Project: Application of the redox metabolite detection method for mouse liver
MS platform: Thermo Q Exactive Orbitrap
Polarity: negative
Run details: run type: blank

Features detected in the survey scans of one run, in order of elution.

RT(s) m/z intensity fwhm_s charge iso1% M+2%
150 280.207 1.7e4 18 - - -
150 160.950 1.6e4 12 - - -
150 211.171 1.6e4 9 - - -
151 186.158 2.5e4 12 - - -
151 96.970 2.3e4 27 - - -
151 153.992 1.8e4 8 - - -
151 108.022 1.7e4 6 - - -
151 72.993 1.6e4 8 - - -
153 170.997 3.5e4 207 - - -
153 214.189 2.1e4 8 - - -
153 295.207 2.0e4 5 - - -
153 332.003 1.6e4 6 - - -
154 341.115 2.0e4 9 - - -
154 180.034 4.3e4 9 - - -
154 228.075 2.1e4 9 - - -
154 206.047 1.8e4 17 - - -
154 166.051 1.7e4 26 - - -
154 86.025 1.6e4 12 - - -
156 270.102 2.2e4 5 - - -
156 238.889 1.8e4 12 - - -
156 126.056 1.6e4 21 - - -
157 394.965 1.0e5 6 - - -
157 139.999 2.4e4 14 - - -
157 234.872 2.2e4 11 - - -
157 137.061 1.7e4 15 - - -
159 116.035 2.2e4 12 - - -
159 72.970 2.1e4 15 - - -
159 169.135 2.0e4 8 - - -
159 294.904 1.8e4 35 - - -
159 251.096 1.8e4 3 - - -
159 262.907 1.8e4 11 - - -
159 139.040 1.8e4 23 - - -
159 424.982 1.7e4 11 - - -
159 203.056 1.7e4 8 - - -
159 221.155 1.7e4 9 - - -
160 162.960 4.2e4 41 - - -
160 88.040 3.4e4 60 - - -
160 92.026 2.7e4 35 - - -
160 94.977 2.4e4 6 - - -
160 189.077 2.2e4 12 - - -
160 235.134 2.0e4 6 - - -
160 155.947 1.7e4 11 - - -
160 162.093 1.7e4 6 - - -
160 307.265 1.7e4 12 - - -
162 109.041 3.3e4 59 - - -
162 161.046 2.6e4 35 - - -
162 153.056 2.3e4 15 - - -
162 108.046 2.1e4 30 - - -
162 149.025 2.0e4 30 - - -
162 277.145 2.0e4 5 - - -
162 313.174 1.8e4 6 - - -
162 206.163 1.7e4 9 - - -
162 221.021 1.7e4 14 - - -
162 903.946 1.6e4 8 - - -
163 194.906 9.2e4 6 - - -
163 460.253 8.5e4 6 - - -
163 905.985 8.3e4 9 - - -
163 496.274 5.9e4 5 - - -
163 478.263 5.6e4 6 - - -
163 93.019 3.5e4 74 - - -
163 421.227 3.2e4 5 - - -
163 323.169 2.5e4 6 - - -
163 512.269 2.4e4 6 - - -
163 310.878 2.2e4 15 - - -
163 178.096 2.2e4 14 - - -
163 180.031 2.1e4 17 - - -
163 341.179 2.1e4 6 - - -
163 272.883 2.1e4 6 - - -
163 193.087 1.8e4 11 - - -
163 112.004 1.8e4 6 - - -
163 309.153 1.7e4 5 - - -
163 327.164 1.6e4 7 - - -
165 167.038 2.7e4 15 - - -
165 100.041 2.5e4 24 - - -
165 172.106 2.3e4 21 - - -
165 214.190 1.9e4 8 - - -
165 310.903 1.7e4 11 - - -
166 221.118 2.6e4 15 - - -
166 137.061 2.3e4 8 - - -
166 197.119 2.3e4 11 - - -
166 125.025 2.2e4 27 - - -
166 165.092 2.2e4 20 - - -
166 207.139 2.2e4 44 - - -
166 170.083 2.1e4 9 - - -
166 197.987 2.0e4 30 - - -
166 83.050 1.8e4 27 - - -
166 166.044 1.7e4 9 - - -
168 188.093 2.6e4 20 - - -
168 206.047 2.1e4 17 - - -
168 126.093 2.0e4 20 - - -
168 138.971 1.6e4 6 - - -
169 213.144 3.0e4 20 - - -
169 205.833 3.0e4 20 - - -
169 204.971 2.7e4 35 - - -
169 130.993 2.5e4 8 - - -
169 167.058 2.4e4 24 - - -
169 181.026 2.2e4 9 - - -
169 94.030 1.8e4 30 - - -
169 299.260 1.6e4 6 - - -
169 196.026 1.6e4 9 - - -
169 197.958 1.6e4 8 - - -
170 466.989 1.7e4 23 - - -
171 156.140 2.0e4 30 - - -
171 169.992 1.9e4 9 - - -
171 315.059 1.8e4 9 - - -
171 307.196 1.6e4 8 - - -
172 268.237 1.7e4 15 - - -
172 233.925 1.7e4 8 - - -
174 237.872 2.1e4 3 - - -
174 724.968 2.0e4 6 - - -
174 168.031 2.0e4 24 - - -
174 214.190 2.0e4 20 - - -
174 186.158 1.8e4 32 - - -
174 241.182 1.7e4 6 - - -
174 183.968 1.7e4 12 - - -
174 83.050 1.6e4 6 - - -
174 161.036 1.6e4 6 - - -
175 216.831 2.6e4 12 - - -
175 194.869 2.4e4 17 - - -
175 238.889 2.0e4 6 - - -
175 179.072 1.8e4 12 - - -
175 139.015 1.8e4 8 - - -
175 164.036 1.8e4 14 - - -
175 293.143 1.7e4 26 - - -
177 155.002 7.1e4 26 - - -
177 125.900 7.0e4 26 - - -
177 248.081 4.3e4 3 - - -
177 499.150 3.7e4 4 - - -
177 485.135 2.8e4 6 - - -
177 242.177 2.6e4 24 - - -
177 327.191 2.5e4 7 - - -
177 196.867 2.4e4 21 - - -
177 439.114 2.2e4 5 - - -
177 313.175 2.1e4 3 - - -
177 270.102 2.1e4 5 - - -
177 513.167 2.0e4 8 - - -
177 238.129 1.8e4 14 - - -
177 299.150 1.7e4 8 - - -
177 227.166 1.7e4 5 - - -
178 94.977 4.9e4 12 - - -
178 213.067 2.3e4 24 - - -
178 153.031 2.2e4 24 - - -
178 210.979 2.1e4 17 - - -
178 109.030 2.0e4 14 - - -
178 72.970 1.8e4 15 - - -
180 292.192 1.8e4 8 - - -
181 125.900 4.9e4 8 - - -
181 145.087 3.2e4 84 - - -
181 239.129 2.8e4 6 - - -
181 167.072 2.4e4 14 - - -
181 149.995 2.4e4 12 - - -
181 169.135 2.3e4 8 - - -
181 77.970 1.9e4 29 - - -
181 155.947 1.8e4 12 - - -
181 233.924 1.7e4 8 - - -
181 167.038 1.7e4 9 - - -
181 161.036 1.6e4 9 - - -
181 170.082 1.6e4 8 - - -
183 120.046 3.0e4 12 - - -
183 111.020 3.0e4 9 - - -
183 253.145 2.4e4 6 - - -
183 207.103 2.3e4 21 - - -
183 156.955 2.3e4 8 - - -
183 130.096 2.1e4 21 - - -
183 136.017 1.9e4 11 - - -
183 197.119 1.9e4 14 - - -
183 292.892 1.6e4 6 - - -
183 215.093 1.6e4 11 - - -
184 137.987 2.8e4 27 - - -
184 180.034 2.1e4 24 - - -
184 240.059 1.8e4 6 - - -
184 215.129 1.6e4 6 - - -
186 99.009 9.0e4 11 - - -
186 125.025 2.6e4 15 - - -
186 179.036 2.2e4 14 - - -
186 180.030 2.1e4 8 - - -
186 86.025 2.0e4 8 - - -
186 124.041 2.0e4 18 - - -
186 229.144 1.8e4 6 - - -
186 211.145 1.7e4 9 - - -
186 126.020 1.6e4 8 - - -
187 80.012 1.9e4 15 - - -
187 121.066 1.9e4 9 - - -
187 235.954 1.8e4 8 - - -
187 366.941 1.8e4 8 - - -
187 188.093 1.6e4 11 - - -
189 514.285 3.1e4 6 - - -
189 100.041 3.1e4 27 - - -
189 192.104 2.4e4 30 - - -
189 197.082 2.4e4 47 - - -
189 313.931 2.4e4 20 - - -
189 90.934 2.0e4 9 - - -
189 140.036 1.8e4 8 - - -
189 221.082 1.7e4 7 - - -
190 125.900 4.5e4 8 - - -
190 236.097 2.5e4 16 - - -
190 624.974 2.1e4 5 - - -
190 108.046 1.9e4 14 - - -
192 83.014 2.7e4 53 - - -
192 167.108 2.4e4 17 - - -
